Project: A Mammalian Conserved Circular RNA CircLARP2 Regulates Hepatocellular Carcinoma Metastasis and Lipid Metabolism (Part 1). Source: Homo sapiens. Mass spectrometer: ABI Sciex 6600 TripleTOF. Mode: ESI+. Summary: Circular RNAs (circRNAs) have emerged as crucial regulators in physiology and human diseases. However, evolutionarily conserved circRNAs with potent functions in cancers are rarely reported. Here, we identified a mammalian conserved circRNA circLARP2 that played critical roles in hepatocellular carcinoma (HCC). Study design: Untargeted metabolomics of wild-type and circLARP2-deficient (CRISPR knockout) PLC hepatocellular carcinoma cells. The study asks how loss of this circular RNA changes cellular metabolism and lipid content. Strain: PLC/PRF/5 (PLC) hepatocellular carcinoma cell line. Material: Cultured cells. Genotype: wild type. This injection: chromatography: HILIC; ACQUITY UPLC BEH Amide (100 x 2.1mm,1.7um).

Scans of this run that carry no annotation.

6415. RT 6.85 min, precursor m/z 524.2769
[411.209,200]
[524.276,1000]

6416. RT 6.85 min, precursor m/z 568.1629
[70.062,500]
[310.179,500]
[391.032,500]
[391.057,500]
[506.106,500]
[524.144,1000]
[524.273,500]

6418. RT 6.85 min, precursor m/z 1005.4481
[628.309,143]
[729.355,143]
[786.362,143]
[873.357,143]
[873.386,143]
[873.424,143]
[969.408,143]
[987.403,215]
[987.451,215]
[1005.456,1000]

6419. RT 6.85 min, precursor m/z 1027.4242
[1026.967,44]
[1027.075,44]
[1027.174,87]
[1027.210,44]
[1027.395,443]
[1027.480,1000]
[1027.548,280]
[1027.602,87]
[1027.647,87]
[1027.660,87]

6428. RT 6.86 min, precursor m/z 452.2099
[151.085,167]
[227.071,335]
[239.149,167]
[337.132,669]
[337.147,1000]
[355.138,502]
[355.165,1000]

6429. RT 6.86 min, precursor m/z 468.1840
[283.153,500]
[283.174,500]
[353.115,1000]
[353.144,500]
[370.066,500]
[371.132,500]

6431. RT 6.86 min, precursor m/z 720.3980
[688.147,24]
[718.119,24]
[718.142,24]
[720.395,1000]

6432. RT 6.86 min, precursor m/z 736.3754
[720.331,39]
[720.418,78]
[736.373,1000]

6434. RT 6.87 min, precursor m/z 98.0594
[56.963,1000]

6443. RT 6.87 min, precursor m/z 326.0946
[70.064,250]
[84.037,250]
[124.037,750]
[152.030,500]
[156.025,250]
[193.052,1000]
[193.068,750]
[211.067,750]
[236.101,250]
[246.118,250]

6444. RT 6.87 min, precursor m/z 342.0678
[70.062,500]
[116.051,500]
[164.006,500]
[185.122,1000]

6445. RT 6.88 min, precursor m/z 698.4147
[129.107,190]
[275.164,190]
[297.184,1000]
[297.201,760]
[424.266,380]
[443.241,570]
[443.268,950]
[443.288,190]
[528.219,190]
[528.241,190]

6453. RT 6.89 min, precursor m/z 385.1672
[59.060,101]
[70.061,101]
[88.018,101]
[88.029,101]
[134.028,404]
[134.034,202]
[136.063,505]
[170.037,202]
[257.068,1000]
[272.170,202]

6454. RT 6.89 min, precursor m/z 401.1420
[70.067,1000]
[84.083,500]
[86.099,1000]
[97.020,500]
[97.030,500]
[102.051,500]
[136.064,1000]
[169.129,1000]
[250.096,1000]
[252.095,1000]

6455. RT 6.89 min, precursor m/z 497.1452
[70.065,42]
[110.070,42]
[269.167,42]
[335.072,42]
[335.092,42]
[479.140,84]
[479.152,42]
[495.590,42]
[497.152,1000]

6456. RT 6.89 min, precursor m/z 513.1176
[269.116,1000]

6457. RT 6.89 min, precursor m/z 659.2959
[201.084,200]
[256.136,800]
[272.119,400]
[286.138,200]
[385.169,1000]
[385.183,400]
[456.204,995]
[456.225,600]
[482.171,200]
[527.247,800]

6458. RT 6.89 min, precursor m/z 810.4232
[740.429,20]
[779.380,20]
[779.411,20]
[792.320,20]
[807.866,20]
[810.428,1000]

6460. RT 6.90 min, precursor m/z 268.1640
[70.067,500]
[136.066,1000]
[163.082,500]
[240.867,1000]
[243.245,500]
[243.789,500]
[244.088,500]
[245.123,500]

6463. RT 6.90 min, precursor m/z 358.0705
[70.063,1000]
[130.049,1000]
[131.046,1000]
[132.049,1000]
[145.056,1000]
[177.030,1000]
[178.029,1000]
[179.025,1000]
[180.036,1000]
[209.108,1000]

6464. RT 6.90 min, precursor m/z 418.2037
[60.043,1000]
[112.087,1000]
[129.099,1000]
[157.099,1000]
[175.115,1000]
[200.036,1000]
[263.073,1000]
[272.125,1000]
[400.200,1000]
[401.201,1000]

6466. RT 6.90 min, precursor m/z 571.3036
[180.087,1000]
[207.107,156]
[249.092,156]
[323.167,156]
[456.258,156]

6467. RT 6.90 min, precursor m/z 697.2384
[180.088,1000]
[276.122,1000]
[316.115,1000]
[449.181,1000]
[496.253,1000]

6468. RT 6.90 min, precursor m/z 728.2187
[727.849,336]
[728.012,168]
[728.168,336]
[728.225,672]
[728.259,504]
[728.289,668]
[728.350,1000]
[728.411,668]

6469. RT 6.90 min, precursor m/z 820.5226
[369.067,58]
[624.315,58]
[701.464,58]
[820.532,1000]

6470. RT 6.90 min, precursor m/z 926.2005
[268.109,138]
[462.108,138]
[597.115,275]
[597.146,1000]
[597.184,275]
[659.079,138]
[659.129,138]
[791.110,138]
[791.158,138]
[926.193,551]

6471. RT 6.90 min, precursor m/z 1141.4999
[925.945,1000]
[926.505,1000]

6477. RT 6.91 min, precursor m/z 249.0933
[58.997,184]
[86.990,79]
[88.024,79]
[100.020,1000]
[116.015,397]
[144.014,132]
[146.029,132]
[157.041,79]
[162.018,132]
[203.046,132]

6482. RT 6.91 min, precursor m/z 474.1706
[70.066,75]
[327.125,1000]
[474.170,113]

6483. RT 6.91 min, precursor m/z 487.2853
[70.064,500]
[129.096,250]
[226.168,1000]
[241.146,250]
[343.234,500]
[343.244,1000]
[370.202,250]
[370.226,250]
[388.201,250]
[400.231,250]

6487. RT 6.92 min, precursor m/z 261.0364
[70.063,372]
[73.084,186]
[80.972,186]
[86.095,186]
[98.982,1000]
[112.081,186]
[122.980,558]
[135.077,186]
[140.999,929]
[215.139,372]

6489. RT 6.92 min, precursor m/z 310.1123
[70.060,333]
[84.041,333]
[85.022,333]
[98.065,333]
[102.054,667]
[114.049,333]
[130.049,1000]
[148.060,667]
[226.079,1000]
[246.092,667]

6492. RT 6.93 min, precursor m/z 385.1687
[70.069,203]
[88.025,203]
[128.028,203]
[134.023,304]
[134.029,507]
[136.064,507]
[253.080,203]
[257.079,1000]
[257.093,304]
[385.166,203]

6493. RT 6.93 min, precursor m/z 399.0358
[56.050,118]
[70.062,79]
[97.028,435]
[102.057,229]
[136.061,595]
[189.022,157]
[220.990,118]
[223.011,221]
[250.100,1000]
[254.977,196]

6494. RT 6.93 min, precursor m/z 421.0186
[56.048,200]
[70.066,400]
[84.042,200]
[110.064,200]
[189.024,1000]
[211.004,400]
[220.994,400]
[254.981,400]
[276.961,600]
[276.980,400]

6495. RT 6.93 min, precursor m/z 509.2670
[213.113,88]
[392.183,88]
[410.181,265]
[410.196,265]
[410.218,177]
[412.216,88]
[509.262,1000]

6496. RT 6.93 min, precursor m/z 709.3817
[355.080,1000]

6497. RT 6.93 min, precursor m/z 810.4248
[709.350,19]
[709.406,37]
[779.387,19]
[807.901,19]
[810.415,1000]

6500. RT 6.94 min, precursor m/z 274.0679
[56.050,576]
[57.028,41]
[74.056,124]
[80.971,83]
[84.041,364]
[84.051,166]
[85.025,41]
[98.984,405]
[102.057,1000]
[120.069,83]

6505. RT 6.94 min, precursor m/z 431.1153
[70.067,263]
[129.096,263]
[129.105,132]
[167.077,132]
[227.113,132]
[296.129,132]
[367.182,132]
[415.134,132]
[431.112,1000]

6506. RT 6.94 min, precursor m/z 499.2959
[302.139,1000]
[325.206,1000]
[331.221,1000]

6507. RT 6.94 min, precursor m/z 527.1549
[213.122,229]
[347.084,153]
[347.110,76]
[365.090,76]
[365.117,76]
[510.195,76]
[527.153,1000]

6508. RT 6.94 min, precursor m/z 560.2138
[184.068,160]
[206.054,321]
[487.130,160]
[560.220,1000]

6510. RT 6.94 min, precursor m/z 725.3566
[70.061,1000]

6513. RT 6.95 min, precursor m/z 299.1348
[70.063,83]
[84.043,83]
[88.025,83]
[124.089,1000]
[127.040,83]
[170.088,249]
[177.071,166]
[179.104,83]
[194.108,83]

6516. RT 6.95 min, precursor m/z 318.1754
[70.065,1000]
[124.929,500]
[130.038,500]
[130.086,1000]
[146.021,1000]
[172.106,1000]
[195.113,1000]
[198.966,1000]
[216.981,1000]
[242.109,1000]

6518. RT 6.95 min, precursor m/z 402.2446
[70.065,333]
[101.070,333]
[111.047,333]
[115.085,333]
[142.096,333]
[169.107,333]
[211.120,1000]
[244.118,333]
[286.138,333]
[315.141,333]

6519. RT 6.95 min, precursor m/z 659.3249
[437.111,71]
[641.307,71]
[642.307,142]
[642.328,71]
[659.324,1000]

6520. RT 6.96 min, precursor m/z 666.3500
[70.065,87]
[97.027,87]
[400.031,87]
[514.021,87]
[577.280,87]
[648.358,87]
[649.102,174]
[649.124,174]
[649.152,87]
[666.346,1000]

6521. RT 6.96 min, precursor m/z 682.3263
[70.062,250]
[70.067,125]
[104.048,125]
[120.080,125]
[666.343,125]
[666.382,125]
[682.325,1000]

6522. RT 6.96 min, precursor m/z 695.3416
[181.091,30]
[498.095,30]
[580.279,30]
[606.374,30]
[695.348,1000]

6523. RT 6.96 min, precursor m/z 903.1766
[136.066,76]
[556.120,151]
[574.111,1000]
[695.322,76]
[768.075,151]
[768.153,151]

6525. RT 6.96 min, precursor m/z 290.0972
[70.034,1000]
[87.054,1000]
[88.079,500]
[96.048,500]
[112.037,500]
[112.046,500]

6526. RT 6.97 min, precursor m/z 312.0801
[70.065,500]
[110.076,1000]
[111.068,500]
[151.019,500]
[156.072,500]
[157.071,500]
[238.098,500]
[267.107,500]

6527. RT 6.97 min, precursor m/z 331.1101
[84.042,174]
[98.982,174]
[128.027,174]
[128.040,349]
[133.060,174]
[138.053,174]
[144.066,174]
[175.117,174]
[226.068,1000]
[286.093,349]

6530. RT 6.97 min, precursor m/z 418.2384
[59.062,1000]
[70.063,1000]
[190.164,1000]
[269.123,1000]
[347.197,1000]
[374.208,1000]

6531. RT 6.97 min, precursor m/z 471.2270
[70.066,333]
[137.066,333]
[212.070,666]
[215.108,333]
[351.133,1000]
[351.149,333]
[384.130,333]
[384.166,333]
[408.166,333]
[414.193,333]

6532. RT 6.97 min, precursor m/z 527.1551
[129.098,141]
[213.124,283]
[297.143,141]
[315.153,141]
[315.176,141]
[347.084,141]
[410.148,141]
[527.160,1000]

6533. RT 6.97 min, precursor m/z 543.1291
[543.101,402]
[543.140,1000]
[543.222,201]
[543.264,402]
[543.297,402]
[543.327,603]

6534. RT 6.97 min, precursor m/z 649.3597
[183.141,78]
[649.364,1000]

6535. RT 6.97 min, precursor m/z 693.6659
[70.065,262]
[126.052,131]
[127.084,394]
[155.084,1000]
[155.091,262]
[156.086,131]
[252.129,131]
[436.219,262]
[609.620,262]
[642.314,262]

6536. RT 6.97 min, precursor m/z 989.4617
[204.076,1000]
[986.874,1000]

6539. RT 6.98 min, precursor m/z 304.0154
[69.070,1000]
[112.065,500]
[124.936,500]
[154.055,500]
[198.982,1000]
[216.985,1000]

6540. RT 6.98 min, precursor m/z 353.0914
[104.010,1000]
[132.004,1000]
[146.016,500]
[150.014,500]
[353.087,1000]

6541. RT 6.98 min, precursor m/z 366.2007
[70.066,500]
[104.099,500]
[126.055,500]
[138.048,1000]
[138.065,500]
[159.083,500]
[298.110,500]
[307.042,500]
[307.061,1000]

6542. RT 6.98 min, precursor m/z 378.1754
[84.075,500]
[110.063,1000]
[134.093,1000]
[177.091,500]
[200.030,500]
[201.035,500]
[223.103,1000]
[223.122,1000]
[321.038,500]

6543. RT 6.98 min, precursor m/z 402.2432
[46.062,200]
[70.064,400]
[90.052,200]
[112.083,200]
[113.074,200]
[115.084,400]
[141.108,200]
[286.155,400]
[331.209,400]
[402.238,1000]

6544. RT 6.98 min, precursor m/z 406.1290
[70.068,750]
[150.052,250]
[285.200,250]
[313.201,1000]
[314.189,250]
[360.116,250]
[406.128,1000]

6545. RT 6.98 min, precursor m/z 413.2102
[84.077,250]
[110.064,1000]
[120.085,250]
[129.094,250]
[223.118,250]
[225.098,250]
[227.096,250]
[249.101,500]
[267.105,500]
[271.037,250]

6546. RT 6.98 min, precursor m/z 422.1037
[97.026,1000]
[227.077,250]

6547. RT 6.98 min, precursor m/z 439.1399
[70.068,500]
[277.092,1000]
[277.107,250]

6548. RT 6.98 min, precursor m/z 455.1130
[70.065,333]
[243.068,333]
[437.097,333]
[455.112,1000]

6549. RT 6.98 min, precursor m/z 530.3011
[70.065,251]
[200.022,251]
[211.124,251]
[235.116,251]
[282.022,251]
[282.149,251]
[299.176,251]
[370.261,251]
[381.211,251]
[513.263,1000]

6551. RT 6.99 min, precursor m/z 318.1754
[60.054,500]
[70.064,1000]
[81.035,500]
[189.130,1000]
[198.970,1000]
[222.055,1000]
[222.860,1000]
[228.942,1000]
[239.097,1000]
[241.122,1000]

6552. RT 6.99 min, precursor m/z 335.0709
[98.982,1000]

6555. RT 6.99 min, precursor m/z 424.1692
[120.082,1000]
[126.052,333]
[133.083,333]
[166.076,333]
[166.087,333]
[417.187,333]

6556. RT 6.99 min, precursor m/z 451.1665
[70.064,500]
[84.043,500]
[88.038,500]
[362.167,500]
[389.223,500]
[451.169,1000]

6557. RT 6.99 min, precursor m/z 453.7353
[70.065,1000]
[104.053,250]
[169.133,250]
[197.115,250]
[206.061,250]

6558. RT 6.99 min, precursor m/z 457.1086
[70.064,1000]
[129.094,500]
[139.080,500]
[147.075,1000]
[218.105,500]
[240.141,500]
[243.085,500]
[283.175,500]
[359.127,1000]
[439.106,1000]

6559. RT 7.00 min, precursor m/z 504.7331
[310.189,1000]
[311.170,1000]
[389.156,1000]

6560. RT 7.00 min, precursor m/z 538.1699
[283.040,250]
[374.086,500]
[374.108,250]
[419.161,250]
[494.140,1000]
[494.168,750]
[521.292,250]

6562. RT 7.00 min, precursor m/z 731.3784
[497.246,200]
[568.157,400]
[568.184,1000]
[575.260,200]

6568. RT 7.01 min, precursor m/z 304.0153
[70.062,333]
[84.046,333]
[112.078,333]
[124.947,333]
[167.046,333]
[198.966,667]
[198.986,1000]
[216.985,667]
[217.000,333]

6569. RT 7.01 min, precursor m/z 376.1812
[70.063,333]
[84.082,667]
[112.084,333]
[129.098,333]
[157.038,333]
[158.085,333]
[175.122,1000]
[247.144,667]
[376.176,1000]

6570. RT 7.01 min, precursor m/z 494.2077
[126.047,250]
[126.057,500]
[211.136,250]
[239.060,250]
[255.098,250]
[256.080,250]
[256.098,250]
[273.114,1000]
[397.153,500]
[494.215,750]

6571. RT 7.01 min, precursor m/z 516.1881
[129.106,333]
[230.145,333]
[334.159,667]
[352.168,333]
[396.131,333]
[397.125,333]
[415.146,667]
[454.186,1000]
[498.199,667]
[514.566,333]

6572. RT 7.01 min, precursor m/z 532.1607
[514.139,1000]

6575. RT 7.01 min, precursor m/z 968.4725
[584.135,158]
[584.158,53]
[584.186,53]
[950.492,53]
[951.411,106]
[951.432,158]
[951.480,158]
[968.477,1000]

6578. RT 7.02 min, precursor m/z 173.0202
[70.061,1000]

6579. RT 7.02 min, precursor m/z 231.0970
[56.046,500]
[70.063,1000]
[84.048,1000]
[102.051,1000]
[102.063,1000]
[116.061,500]
[121.077,500]
[124.072,500]
[168.069,1000]
[185.103,1000]

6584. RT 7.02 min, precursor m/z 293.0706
[70.065,667]
[72.077,667]
[85.048,333]
[110.075,333]
[119.999,667]
[164.025,333]
[174.014,1000]
[204.008,333]
[213.023,333]
[231.037,333]

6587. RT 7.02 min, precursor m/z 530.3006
[70.066,333]
[115.080,333]
[271.100,666]
[282.036,1000]
[318.167,666]
[398.240,666]
[513.244,666]
[513.270,1000]
[513.295,1000]
[513.320,666]

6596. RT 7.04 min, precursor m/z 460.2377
[60.043,109]
[70.060,109]
[84.082,219]
[129.105,1000]
[156.085,109]
[170.126,109]
[181.085,109]
[198.128,219]
[216.133,328]
[218.152,219]

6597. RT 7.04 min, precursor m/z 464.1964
[70.031,500]
[70.067,500]
[110.072,250]
[126.050,500]
[126.060,1000]
[129.099,250]
[204.086,500]
[244.081,750]
[261.103,500]
[464.192,500]

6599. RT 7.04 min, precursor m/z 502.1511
[184.070,500]
[282.050,500]
[365.206,500]
[382.114,500]
[382.147,500]
[485.134,500]
[486.175,1000]
[492.794,500]

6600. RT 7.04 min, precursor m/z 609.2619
[284.965,47]
[403.148,47]
[403.174,93]
[407.193,93]
[407.207,47]
[504.211,47]
[582.261,47]
[591.278,47]
[592.211,47]
[609.260,1000]

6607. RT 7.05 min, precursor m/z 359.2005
[60.056,252]
[70.064,378]
[88.068,126]
[110.073,126]
[115.083,126]
[157.091,252]
[158.086,252]
[175.120,631]
[255.148,252]
[359.200,1000]

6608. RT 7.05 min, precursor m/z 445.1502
[123.047,58]
[143.024,58]
[225.041,58]
[225.056,58]
[226.066,87]
[243.099,216]
[325.110,144]
[358.125,87]
[427.137,87]
[445.152,1000]

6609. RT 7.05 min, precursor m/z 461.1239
[70.067,500]
[129.101,1000]
[168.005,250]
[216.132,250]
[258.090,250]
[309.156,250]
[341.076,500]
[417.248,250]

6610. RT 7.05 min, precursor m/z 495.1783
[123.046,68]
[123.055,68]
[243.097,270]
[275.068,135]
[275.082,135]
[358.117,511]
[375.128,203]
[477.167,135]
[478.172,135]
[495.175,1000]
